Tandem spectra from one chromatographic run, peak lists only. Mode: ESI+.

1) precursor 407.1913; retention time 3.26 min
    84.033:63
    86.088:123
    116.064:120
    119.043:69
    129.058:56
    130.055:66
    136.069:999
    137.075:69
    145.090:64
    159.107:112
    169.092:49
    173.124:218

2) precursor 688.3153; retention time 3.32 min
    101.062:198
    116.062:132
    189.084:314
    203.118:153
    217.080:319
    227.100:123
    230.109:123
    231.113:122
    240.095:116
    241.079:183
    258.107:693
    259.106:125
    302.134:419
    327.132:141
    340.151:120
    345.140:568
    346.138:104
    357.177:257
    415.143:104
    446.186:97
    456.173:109
    457.156:119
    474.183:999
    475.189:310
    545.258:274
    555.240:184
    573.250:652
    574.257:214

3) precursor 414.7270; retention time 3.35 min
    84.036:100
    84.072:292
    86.087:729
    87.089:72
    101.063:173
    102.048:75
    116.064:429
    129.061:83
    129.096:999
    130.100:72
    133.055:234
    157.127:94
    181.059:101
    183.149:89
    185.124:82
    195.110:128
    199.069:105
    215.136:324
    222.122:112
    227.064:214
    239.147:240
    240.132:438
    243.131:171
    244.091:295
    257.160:142
    320.127:66
    337.147:128
    373.132:114

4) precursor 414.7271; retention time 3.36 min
    84.034:142
    84.071:118
    86.087:542
    87.092:69
    101.063:152
    116.064:303
    129.095:999
    130.098:86
    133.055:162
    136.055:176
    155.082:66
    162.037:165
    181.056:114
    184.073:59
    195.107:63
    199.068:124
    215.136:230
    227.064:200
    229.152:77
    239.149:158
    240.131:365
    243.132:77
    244.091:208
    245.072:57
    278.111:110
    281.097:73
    355.129:64
    373.137:60

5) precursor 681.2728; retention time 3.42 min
    102.047:185
    120.075:696
    191.114:999
    192.117:129
    199.068:159
    201.083:306
    217.080:219
    219.109:787
    220.114:185
    227.063:212
    245.075:389
    249.121:103
    277.116:145
    316.114:180
    338.100:112
    348.152:102
    356.106:177
    374.122:196
    392.141:142
    427.144:146
    463.179:260
    464.182:84
    476.184:92
    564.228:86
    592.227:194
    622.029:123
    637.827:95
    681.278:159

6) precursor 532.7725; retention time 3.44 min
    86.087:340
    102.046:67
    110.064:264
    144.070:53
    156.072:755
    157.075:46
    159.070:59
    172.067:83
    185.125:101
    185.161:568
    186.164:81
    187.067:91
    187.140:135
    201.085:60
    213.156:161
    214.116:73
    235.116:462
    236.122:94
    253.128:999
    254.132:130
    268.165:105
    284.086:45
    301.115:114
    316.117:52
    352.202:53
    413.133:46
    430.154:52
    501.196:87

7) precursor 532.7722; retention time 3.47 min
    86.088:382
    110.063:120
    156.072:583
    157.075:77
    172.065:62
    173.125:68
    185.124:98
    185.161:610
    186.165:71
    187.069:121
    187.104:49
    187.141:101
    201.117:57
    213.157:172
    215.136:171
    235.116:428
    236.117:54
    241.082:55
    253.128:999
    254.131:153
    268.163:52
    284.087:84
    295.126:66
    301.114:123
    316.115:61
    352.196:51
    430.156:51
    502.195:80

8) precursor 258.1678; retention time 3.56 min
    85.019:999
    86.021:63
    115.068:37
    144.098:84
    199.096:123
    258.169:116

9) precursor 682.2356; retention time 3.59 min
    110.064:146
    136.069:84
    185.052:39
    185.161:56
    202.081:46
    213.078:92
    213.158:37
    224.046:35
    229.114:31
    241.074:174
    256.091:76
    259.085:35
    263.069:45
    274.101:71
    287.115:263
    288.119:62
    293.112:41
    301.120:31
    390.128:282
    391.131:71
    425.235:97
    437.165:34
    453.229:109
    454.230:34
    489.194:47
    602.279:999
    603.280:331
    604.279:115

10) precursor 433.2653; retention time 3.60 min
    86.087:183
    87.091:25
    101.062:70
    136.070:33
    142.117:44
    143.112:61
    171.109:23
    173.122:25
    187.140:999
    188.144:121
    199.177:33
    201.119:25
    215.136:228
    216.138:38
    219.131:81

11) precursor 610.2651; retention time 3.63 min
    102.047:161
    120.074:165
    129.060:240
    136.070:436
    145.055:96
    147.071:851
    148.074:87
    157.056:257
    159.108:566
    175.066:819
    175.115:999
    176.116:112
    187.103:246
    203.064:149
    215.099:191
    228.133:162
    232.088:137
    256.126:386
    257.130:87
    273.118:125
    283.142:92
    290.144:87
    302.131:184
    329.109:168
    389.164:132
    420.189:186
    437.216:237
    600.276:216

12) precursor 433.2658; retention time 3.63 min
    86.087:199
    87.091:34
    101.063:54
    120.074:23
    136.068:36
    142.118:38
    143.113:62
    173.125:48
    178.082:25
    187.102:21
    187.140:999
    188.143:137
    199.178:51
    201.120:28
    215.135:169
    216.138:39
    219.131:65
    223.106:20
    227.175:22

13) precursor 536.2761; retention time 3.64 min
    86.087:88
    104.046:185
    120.073:56
    136.070:50
    158.095:153
    173.124:999
    174.126:141
    193.093:37
    201.120:915
    202.123:98
    203.118:434
    204.120:56
    205.115:154
    206.114:36
    221.088:55
    231.115:157
    233.160:63
    255.107:98
    256.109:34
    273.125:38
    283.106:73
    287.142:101
    288.143:34
    301.117:272
    332.162:312
    333.169:36
    336.158:40
    440.211:60

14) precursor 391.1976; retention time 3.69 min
    86.086:65
    101.062:66
    110.064:89
    116.063:84
    127.080:514
    128.082:50
    129.058:65
    130.044:78
    132.074:68
    136.071:102
    155.076:320
    157.076:59
    159.087:100
    170.057:50
    215.136:48
    243.084:60
    263.137:999
    264.140:81
    279.094:57
    320.162:137
    383.146:72

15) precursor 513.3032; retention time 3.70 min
    86.087:149
    127.080:349
    136.069:67
    143.112:142
    155.076:960
    156.075:95
    171.109:245
    187.083:74
    189.119:176
    194.090:59
    212.100:663
    215.137:109
    239.084:61
    240.170:234
    246.143:106
    268.162:230
    279.179:129
    297.190:999
    298.190:153
    301.116:69
    303.134:69
    325.185:499
    343.197:756
    382.212:108
    400.219:337
    410.275:166
    438.269:138
    513.307:130

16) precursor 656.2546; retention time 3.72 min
    124.067:61
    136.068:62
    171.108:55
    173.088:999
    174.017:33
    174.089:86
    175.091:33
    183.144:38
    185.125:36
    197.131:38
    199.106:48
    201.121:52
    209.057:202
    253.081:116
    254.079:36
    299.168:38
    300.157:58
    340.185:39
    343.166:38
    421.677:45
    434.671:35
    443.676:44
    466.191:34
    520.152:61
    543.715:76
    544.212:100
    566.224:42
    653.353:50

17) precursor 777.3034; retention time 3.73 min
    130.060:292
    157.056:434
    159.086:160
    187.083:174
    230.075:879
    233.112:187
    270.121:597
    280.107:214
    283.102:147
    288.133:561
    289.137:131
    298.118:999
    299.121:237
    316.128:435
    317.132:126
    328.079:140
    345.104:525
    412.160:300
    413.164:160
    430.175:127
    462.184:355
    481.187:128
    527.186:302
    625.190:179
    642.223:146
    643.206:119
    660.223:214
    777.307:328

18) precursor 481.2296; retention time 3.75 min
    86.088:86
    102.048:47
    110.063:34
    120.074:60
    124.067:64
    129.060:75
    129.099:39
    132.096:128
    136.069:900
    155.077:61
    159.090:38
    185.159:37
    193.095:999
    194.096:93
    197.125:338
    198.128:49
    199.070:46
    201.120:34
    215.138:42
    221.087:207
    222.089:34
    235.105:57
    243.131:344
    244.141:35
    253.090:35
    265.118:50
    271.137:38
    463.222:41

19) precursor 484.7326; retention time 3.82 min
    84.035:97
    86.088:217
    102.048:147
    116.063:86
    118.079:176
    136.070:999
    137.074:144
    145.092:130
    155.076:86
    169.130:88
    171.109:106
    173.088:154
    183.110:281
    185.053:114
    187.139:122
    201.121:105
    203.062:75
    215.135:95
    229.116:367
    230.118:76
    256.092:192
    265.118:93
    268.165:110
    274.102:109
    298.137:143
    330.170:81
    339.130:89
    428.178:80

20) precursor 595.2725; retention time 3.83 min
    86.087:36
    87.047:46
    120.074:221
    157.055:31
    162.086:69
    184.068:56
    185.050:37
    201.121:27
    202.079:133
    207.109:999
    208.112:122
    212.088:29
    230.075:263
    235.105:270
    247.126:94
    262.117:56
    275.175:33
    280.129:38
    327.119:41
    343.158:38
    344.145:59
    349.151:69
    360.118:34
    361.171:117
    377.144:30
    464.177:104
    465.174:32
    532.239:44

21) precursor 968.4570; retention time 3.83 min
    173.088:153
    256.091:116
    268.164:166
    274.102:161
    293.112:173
    330.166:104
    401.204:193
    410.182:113
    428.179:237
    437.168:160
    470.224:239
    488.236:234
    523.251:226
    531.278:122
    541.261:624
    542.263:173
    559.271:475
    560.270:125
    566.207:104
    591.243:159
    704.330:319
    705.326:129
    722.334:360
    723.335:163
    833.367:149
    851.377:371
    852.381:159
    968.456:999

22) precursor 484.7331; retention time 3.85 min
    84.037:72
    86.088:293
    102.046:112
    116.063:125
    118.081:208
    120.074:72
    136.070:999
    137.071:104
    145.092:119
    155.077:81
    159.071:73
    173.088:121
    183.108:269
    184.108:72
    185.054:102
    187.140:157
    197.127:111
    201.117:120
    203.064:78
    215.136:115
    229.116:229
    230.117:84
    256.090:216
    265.122:90
    274.102:107
    293.113:78
    316.154:88
    428.177:86

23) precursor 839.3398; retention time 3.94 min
    120.073:309
    145.055:205
    235.105:290
    245.075:409
    247.124:248
    256.090:394
    263.100:395
    274.102:217
    320.124:543
    332.109:240
    371.123:253
    389.131:945
    435.153:285
    451.219:398
    490.193:187
    491.178:283
    508.203:513
    509.208:185
    518.189:441
    536.197:754
    537.201:215
    566.244:218
    593.219:283
    690.237:152
    708.247:508
    709.251:176
    821.335:185
    839.341:999

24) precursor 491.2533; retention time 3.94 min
    86.087:195
    102.049:108
    104.045:261
    110.089:104
    132.095:183
    155.112:993
    156.116:111
    158.096:85
    183.110:69
    187.139:300
    188.070:95
    197.124:578
    198.130:95
    200.136:144
    201.121:238
    203.118:999
    204.122:75
    205.113:71
    215.136:221
    225.121:125
    229.117:70
    229.153:67
    231.114:312
    233.093:205
    243.131:707
    244.134:118
    261.088:251
    261.142:60

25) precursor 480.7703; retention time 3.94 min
    86.087:78
    87.045:105
    120.075:67
    129.098:58
    133.055:603
    142.115:75
    143.114:74
    159.070:65
    159.110:156
    170.089:50
    173.125:97
    187.102:58
    187.141:999
    188.143:115
    198.084:72
    212.135:44
    215.105:63
    215.136:343
    216.140:62
    223.152:56
    227.102:45
    232.124:57
    244.128:53
    251.150:48
    282.180:67
    297.156:80
    397.244:50
    467.225:47

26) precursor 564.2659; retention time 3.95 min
    104.044:39
    116.064:83
    120.075:105
    127.076:43
    159.087:60
    159.109:571
    166.081:54
    173.123:49
    185.088:338
    187.105:231
    191.115:63
    195.074:36
    201.118:77
    202.123:48
    203.101:67
    211.142:61
    213.084:101
    214.089:48
    217.129:47
    263.137:999
    264.137:129
    301.116:73
    302.135:113
    378.167:204
    379.168:56

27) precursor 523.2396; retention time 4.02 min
    84.035:76
    86.087:147
    88.031:61
    102.047:137
    120.074:279
    129.059:43
    141.061:74
    166.081:454
    167.085:86
    170.113:81
    175.083:122
    197.125:709
    198.131:66
    200.068:94
    201.122:49
    215.136:999
    216.138:135
    221.089:86
    225.121:239
    226.123:45
    229.116:90
    235.105:158
    243.131:71
    246.074:147
    263.103:91
    281.112:419
    282.114:75
    340.150:65

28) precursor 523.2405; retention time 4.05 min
    84.036:91
    86.088:313
    102.046:175
    120.074:335
    141.060:169
    143.113:253
    157.092:153
    159.087:136
    166.081:525
    170.112:73
    171.109:105
    175.083:96
    197.125:674
    200.068:89
    201.119:80
    215.136:999
    216.140:114
    221.088:142
    225.120:235
    229.113:102
    235.104:271
    243.134:100
    246.074:156
    263.138:717
    264.141:198
    281.111:342
    340.151:110
    350.171:166

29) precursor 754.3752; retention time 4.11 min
    120.074:270
    129.095:48
    136.069:130
    171.110:195
    181.095:134
    199.105:469
    200.104:55
    215.135:50
    237.119:74
    239.101:214
    245.124:48
    265.113:126
    318.179:72
    328.166:50
    340.152:127
    344.154:95
    362.172:84
    415.236:75
    419.197:78
    437.203:999
    438.206:240
    453.246:58
    516.284:50
    584.263:164
    585.274:48
    661.330:62
    679.331:58
    754.375:256

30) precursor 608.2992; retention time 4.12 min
    84.035:101
    86.087:66
    101.063:143
    102.047:135
    116.063:903
    159.087:999
    160.091:119
    201.120:252
    215.134:69
    217.080:159
    229.115:319
    230.118:65
    240.098:110
    241.085:88
    258.108:176
    272.172:185
    298.134:68
    300.171:64
    312.153:65
    316.130:124
    345.141:182
    369.141:73
    387.151:66
    415.199:498
    416.201:105
    474.184:118
    528.277:93
    529.283:72

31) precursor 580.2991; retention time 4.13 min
    86.087:39
    120.074:140
    128.100:37
    131.077:24
    136.069:29
    166.082:146
    169.092:40
    173.124:999
    174.126:60
    187.104:128
    201.120:650
    202.123:61
    205.095:25
    215.099:202
    217.116:89
    218.117:70
    219.119:43
    233.163:24
    234.164:34
    235.107:65
    261.160:32
    262.161:26
    263.101:27
    281.112:207
    282.117:38
    300.189:60
    380.176:46
    415.215:42

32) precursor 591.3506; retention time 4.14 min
    86.087:162
    120.074:999
    121.076:99
    129.058:73
    136.069:91
    143.077:96
    143.112:333
    144.059:191
    161.086:660
    162.090:66
    171.109:527
    187.138:83
    215.101:61
    215.136:175
    227.172:61
    233.162:369
    249.125:67
    257.148:139
    261.156:111
    273.160:113
    274.172:272
    277.115:103
    318.180:476
    319.185:180
    343.167:78
    345.143:67
    403.266:66
    591.351:103

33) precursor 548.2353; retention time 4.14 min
    86.086:125
    120.074:283
    129.095:71
    130.060:37
    159.088:73
    160.090:47
    183.109:53
    187.101:37
    187.141:999
    188.068:155
    189.076:34
    189.119:87
    201.124:288
    205.094:66
    215.137:434
    216.143:49
    217.080:39
    229.116:165
    233.163:322
    255.149:35
    261.160:202
    316.167:62
    320.123:95
    321.128:38
    336.190:104
    362.206:85
    363.203:36

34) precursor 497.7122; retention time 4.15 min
    86.088:111
    130.059:191
    132.074:65
    136.070:340
    141.098:67
    143.039:95
    156.096:93
    159.087:572
    160.090:73
    170.056:75
    173.088:999
    174.091:122
    183.112:39
    184.094:41
    187.084:100
    201.120:908
    202.122:90
    216.097:40
    229.116:230
    274.117:370
    275.118:45
    284.101:111
    302.112:225
    303.114:41
    316.127:91
    319.162:49
    344.144:220
    431.156:108

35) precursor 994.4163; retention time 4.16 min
    159.087:473
    173.087:389
    229.116:130
    274.117:135
    302.113:231
    316.130:284
    336.155:636
    337.157:93
    344.146:345
    431.155:392
    462.182:118
    479.195:92
    502.231:127
    507.211:92
    530.226:251
    531.229:129
    546.182:111
    594.222:125
    631.275:148
    659.268:909
    660.268:350
    794.337:141
    795.331:102
    804.313:92
    822.331:999
    823.333:595
    824.341:141
    994.414:133

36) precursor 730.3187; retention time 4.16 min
    119.075:205
    120.073:130
    159.108:671
    160.112:70
    187.105:280
    195.074:213
    202.116:103
    213.084:151
    217.132:193
    230.111:999
    231.114:202
    233.162:70
    245.127:320
    246.132:80
    302.134:262
    340.154:68
    342.078:154
    358.213:148
    360.155:205
    361.155:351
    427.232:77
    441.149:106
    455.164:73
    460.226:85
    473.248:92
    546.255:73
    659.338:104
    699.284:139

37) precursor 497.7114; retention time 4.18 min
    86.087:119
    102.048:72
    120.072:66
    130.058:183
    132.075:61
    136.069:457
    141.097:54
    156.095:94
    159.087:544
    160.091:127
    170.056:64
    173.088:969
    174.090:83
    183.111:52
    187.075:54
    201.120:999
    202.123:120
    216.099:54
    229.116:272
    239.079:54
    274.118:256
    275.123:60
    284.105:83
    299.104:55
    302.114:204
    316.129:81
    319.161:56
    344.144:122

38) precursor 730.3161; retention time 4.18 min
    119.074:195
    120.074:165
    159.108:650
    167.076:55
    185.088:76
    187.103:245
    195.075:145
    202.115:125
    213.085:150
    217.131:286
    230.111:999
    231.113:221
    245.126:161
    302.136:222
    332.160:71
    342.077:175
    358.215:100
    360.153:194
    361.154:256
    362.157:108
    399.188:68
    441.146:96
    460.221:89
    461.225:64
    473.244:65
    572.191:71
    659.338:85
    699.281:106

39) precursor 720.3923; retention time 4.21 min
    120.075:140
    143.113:101
    171.108:125
    185.088:113
    217.131:612
    218.133:98
    219.132:140
    233.162:142
    245.127:999
    246.130:212
    258.141:93
    261.157:107
    332.159:421
    350.171:106
    355.196:96
    358.213:357
    359.220:108
    366.201:101
    445.244:144
    463.256:870
    464.261:278
    474.273:111
    502.264:210
    550.289:168
    587.355:140
    615.352:461
    616.353:182
    720.390:132

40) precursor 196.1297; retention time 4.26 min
    91.046:69
    107.041:73
    110.087:47
    119.078:82
    125.077:163
    126.085:58
    135.037:91
    136.107:138
    150.085:105
    152.102:41
    154.118:214
    166.082:222
    167.089:320
    178.116:42
    196.129:999

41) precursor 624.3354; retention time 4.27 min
    393.971:30
    455.989:22
    475.992:25
    477.989:49
    540.006:122
    558.017:41
    622.029:999

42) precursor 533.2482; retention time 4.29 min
    86.086:129
    120.074:733
    121.079:86
    159.088:51
    166.080:64
    176.103:453
    177.107:111
    185.088:276
    186.089:88
    200.136:61
    213.085:625
    214.086:78
    221.127:235
    222.128:57
    228.128:65
    230.075:100
    230.113:54
    249.120:77
    263.137:999
    264.137:148
    298.140:55
    299.135:66
    327.130:790
    328.134:153
    343.158:84
    412.222:144
    440.219:190
    442.163:65

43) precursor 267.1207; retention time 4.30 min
    105.062:65
    107.077:57
    123.073:52
    128.057:62
    131.076:56
    133.095:178
    135.074:87
    143.079:79
    147.074:125
    148.086:85
    149.083:54
    161.092:453
    162.096:78
    166.090:53
    175.109:69
    207.097:999
    208.101:69
    221.112:129

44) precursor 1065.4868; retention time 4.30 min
    263.137:192
    327.130:327
    344.159:71
    378.169:141
    412.219:125
    440.216:186
    441.221:68
    538.213:71
    555.240:999
    556.245:340
    557.243:141
    558.217:151
    575.244:129
    576.245:74
    660.335:97
    670.315:133
    671.309:172
    688.330:337
    689.331:138
    785.349:103
    786.348:74
    787.336:63
    803.355:458
    804.359:171
    805.359:75
    817.373:463
    818.375:210
    1065.489:796

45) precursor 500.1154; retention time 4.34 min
    120.074:43
    129.096:26
    197.124:23
    203.100:27
    215.135:45
    254.124:25
    268.142:21
    282.158:45
    297.129:20
    312.132:25
    313.138:32
    314.135:81
    330.129:30
    331.115:28
    332.108:23
    343.164:39
    346.122:46
    360.134:22
    372.138:175
    373.140:32
    418.142:999
    419.146:293
    420.155:103
    421.170:29
    422.158:25
    464.227:20

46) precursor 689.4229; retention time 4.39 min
    86.087:163
    120.074:111
    136.069:286
    143.114:77
    150.052:222
    159.085:135
    185.162:96
    193.093:179
    215.133:75
    217.116:432
    218.118:72
    221.088:81
    221.126:112
    230.111:76
    233.162:300
    261.158:999
    262.161:108
    265.084:197
    274.117:114
    284.197:77
    336.115:75
    374.244:540
    375.244:113
    380.108:81
    441.204:100
    462.198:74
    473.314:139
    487.204:75

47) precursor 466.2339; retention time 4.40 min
    120.073:75
    146.056:43
    187.138:77
    270.137:43
    271.148:45
    285.159:194
    343.164:187
    344.173:999
    345.177:242
    346.195:43
    386.122:63
    466.228:58

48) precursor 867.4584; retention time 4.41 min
    86.088:46
    120.073:34
    136.072:33
    171.109:82
    181.092:79
    199.105:218
    199.178:60
    227.173:163
    237.121:33
    239.101:145
    265.114:40
    284.196:286
    318.181:42
    340.151:65
    344.161:59
    362.174:52
    403.272:148
    404.271:61
    419.191:75
    431.266:65
    437.204:999
    438.207:311
    500.327:42
    566.262:45
    629.360:37
    774.412:45
    792.431:47
    867.462:398

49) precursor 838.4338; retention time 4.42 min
    136.070:83
    166.082:60
    185.123:71
    229.116:108
    233.126:621
    234.129:84
    249.157:62
    261.122:894
    262.125:142
    277.153:57
    281.112:95
    282.179:97
    332.160:115
    374.208:438
    375.211:100
    392.182:65
    394.196:99
    417.250:108
    445.245:160
    489.235:538
    490.238:132
    558.328:177
    559.332:68
    654.312:999
    655.317:409
    656.320:92
    725.349:72
    838.433:210

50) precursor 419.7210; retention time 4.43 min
    86.087:123
    88.031:58
    103.046:57
    107.042:56
    120.074:999
    121.078:149
    136.070:497
    137.070:76
    141.099:70
    149.056:72
    157.128:229
    166.081:576
    167.086:70
    169.091:124
    185.126:206
    187.135:55
    200.067:146
    221.089:82
    233.126:879
    234.128:230
    235.109:84
    249.157:60
    261.122:570
    262.123:75
    277.154:63
    282.182:81
    304.165:65
    392.177:67

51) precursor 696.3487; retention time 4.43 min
    104.046:70
    120.074:56
    143.113:210
    157.091:82
    167.079:57
    171.108:203
    185.087:112
    187.069:68
    191.083:58
    199.103:123
    205.078:113
    217.131:233
    227.101:323
    228.102:62
    240.128:54
    245.123:201
    258.143:121
    284.122:86
    302.134:999
    303.137:142
    314.139:79
    332.160:140
    358.207:108
    389.165:297
    427.230:63
    445.246:112
    502.262:68
    675.365:57

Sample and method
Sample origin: Kyphosus vaigiensis
Acquired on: maXis
Preparation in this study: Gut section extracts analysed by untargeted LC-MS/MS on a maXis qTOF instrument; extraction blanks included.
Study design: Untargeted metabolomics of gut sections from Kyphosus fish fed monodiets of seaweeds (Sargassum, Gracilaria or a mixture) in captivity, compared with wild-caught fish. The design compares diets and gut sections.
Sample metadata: material: gut (foregut or midgut); treatment: Gracilaria diet; setting: farmed
Dataset: Kyphosid gut samples from Kona monodiet trials Feb 2020
